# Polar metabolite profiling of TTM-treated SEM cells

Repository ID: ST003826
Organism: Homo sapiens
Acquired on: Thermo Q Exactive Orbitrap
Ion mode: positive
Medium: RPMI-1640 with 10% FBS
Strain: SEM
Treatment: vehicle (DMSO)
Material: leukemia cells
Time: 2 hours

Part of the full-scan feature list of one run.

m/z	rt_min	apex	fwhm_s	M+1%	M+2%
529.970	10.72	1.7e5	7	-	-
97.992	10.72	1.4e5	12	-	-
551.969	10.72	1.2e5	9	-	-
498.148	10.72	1.2e5	12	-	-
318.094	10.73	3.7e5	17	-	-
354.140	10.73	2.1e5	31	-	-
396.103	10.73	1.4e5	5	-	-
95.061	10.73	1.1e5	14	-	-
311.088	10.73	1.1e5	10	-	-
673.068	10.73	9.8e4	8	-	-
530.991	10.75	2.1e5	23	-	-
180.045	10.75	1.7e5	10	-	-
249.061	10.81	7.9e5	25	-	-
294.119	10.81	6.9e5	18	-	-
264.108	10.81	6.3e5	23	-	-
440.141	10.81	4.3e5	30	-	-
452.141	10.81	2.1e5	63	-	-
377.072	10.81	2.0e5	36	-	-
326.073	10.81	1.6e5	12	-	-
243.062	10.81	1.6e5	43	-	-
198.149	10.81	1.3e5	9	-	-
265.104	10.83	6.5e5	17	-	-
234.061	10.83	6.4e5	37	-	-
412.110	10.83	5.2e5	27	-	-
424.110	10.83	3.8e5	67	-	-
450.126	10.83	2.7e5	93	-	-
746.101	10.83	2.3e5	13	-	-
349.076	10.83	1.9e5	86	-	-
371.130	10.83	1.7e5	7	-	-
384.094	10.83	1.7e5	74	-	-
417.115	10.83	1.6e5	85	-	-
240.051	10.83	1.5e5	51	-	-
144.139	10.83	1.4e5	15	-	-
464.141	10.83	1.3e5	9	-	-
459.126	10.83	1.2e5	27	-	-
271.043	10.83	1.2e5	7	-	-
367.135	10.83	1.2e5	9	-	-
312.093	10.85	8.4e5	19	-	-
351.033	10.85	7.1e5	15	-	-
160.061	10.85	6.0e5	23	-	-
161.056	10.85	4.6e5	24	-	-
390.104	10.85	4.4e5	60	-	-
192.051	10.85	4.1e5	23	-	-
225.080	10.85	4.1e5	52	-	-
213.040	10.85	4.0e5	16	-	-
351.104	10.85	3.9e5	30	-	-
372.093	10.85	3.3e5	61	-	-
203.056	10.85	2.8e5	16	-	-
201.040	10.85	2.6e5	16	-	-
417.065	10.85	2.5e5	27	-	-
312.072	10.85	2.4e5	42	-	-
433.110	10.85	2.4e5	27	-	-
285.072	10.85	2.1e5	60	-	-
333.094	10.85	2.0e5	68	-	-
478.121	10.85	1.9e5	70	-	-
343.144	10.85	1.7e5	20	-	-
438.066	10.85	1.6e5	25	-	-
456.137	10.85	1.6e5	79	-	-
496.131	10.85	1.6e5	74	-	-
452.105	10.85	1.6e5	15	-	-
125.024	10.85	1.5e5	15	-	-
228.051	10.87	9.4e5	21	-	-
261.072	10.87	9.2e5	49	-	-
219.050	10.87	9.1e5	18	-	-
295.066	10.87	8.3e5	15	-	-
276.072	10.87	7.0e5	47	-	-
141.019	10.87	6.9e5	14	-	-
231.050	10.87	6.7e5	16	-	-
408.115	10.87	5.8e5	47	-	-
348.093	10.87	5.8e5	59	-	-
305.049	10.87	5.6e5	14	-	-
354.104	10.87	5.0e5	79	-	-
185.045	10.87	4.8e5	16	-	-
362.109	10.87	4.4e5	61	-	-
231.062	10.87	4.0e5	27	-	-
420.115	10.87	4.0e5	74	-	-
300.072	10.87	3.9e5	72	-	-
376.088	10.87	3.8e5	81	-	-
438.126	10.87	3.8e5	56	-	-
398.130	10.87	3.7e5	41	-	-
426.126	10.87	3.4e5	89	-	-
416.083	10.87	3.3e5	23	-	-
706.228	10.87	3.0e5	15	-	-
260.038	10.87	3.0e5	12	-	-
324.130	10.87	2.7e5	17	-	-
448.110	10.87	2.6e5	60	-	-
153.066	10.87	2.6e5	39	-	-
323.109	10.87	2.5e5	71	-	-
317.049	10.87	2.2e5	29	-	-
339.104	10.87	2.1e5	27	-	-
155.034	10.87	2.1e5	16	-	-
359.109	10.87	2.0e5	51	-	-
265.056	10.87	1.7e5	9	-	-
567.064	10.87	1.7e5	8	-	-
344.119	10.87	1.6e5	13	-	-
444.114	10.87	1.6e5	64	-	-
241.034	10.87	1.6e5	13	-	-
139.039	10.87	1.6e5	20	-	-
412.146	10.87	1.6e5	60	-	-
153.019	10.87	1.5e5	7	-	-
